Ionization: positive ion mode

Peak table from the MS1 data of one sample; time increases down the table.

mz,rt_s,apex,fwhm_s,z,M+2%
537.507,1036,3.3e1,11,-,-
764.541,1036,2.2e1,3,-,-
777.751,1036,8.1e0,4,-,-
477.405,1036,8.1e0,4,-,-
806.716,1036,6.1e0,5,-,-
273.172,1037,4.3e1,6,-,-
601.548,1037,3.4e1,7,-,-
551.525,1037,3.3e1,6,-,-
573.507,1037,2.8e1,7,-,-
528.436,1037,1.2e1,5,-,-
136.023,1037,1.1e1,7,-,-
531.401,1037,3.6e1,3,-,-
539.526,1037,3.4e1,5,-,-
561.498,1037,2.8e1,6,-,-
158.970,1037,2.4e1,11,-,-
215.128,1037,1.7e1,5,-,-
927.264,1037,1.2e1,6,-,-
631.587,1038,4.0e1,8,-,-
659.627,1038,3.5e1,6,-,-
673.632,1038,3.0e1,5,-,-
643.583,1038,2.7e1,7,-,-
641.592,1038,2.4e1,4,-,-
315.189,1038,1.4e1,4,-,-
339.356,1038,2.7e1,9,-,-
760.740,1038,2.0e1,5,-,-
628.591,1039,3.3e1,9,-,-
532.492,1039,3.1e1,10,-,-
701.673,1039,2.7e1,4,-,-
723.708,1039,2.2e1,7,-,-
750.529,1039,1.9e1,5,-,-
391.299,1039,1.7e1,5,-,-
754.714,1039,1.6e1,7,-,-
658.634,1039,4.3e1,4,-,-
714.684,1039,2.7e1,6,-,-
229.148,1039,1.2e1,3,-,-
588.549,1040,4.2e1,9,-,-
630.594,1040,4.2e1,4,-,-
661.644,1040,4.2e1,12,-,-
534.501,1040,2.8e1,4,-,-
525.516,1040,2.3e1,7,-,-
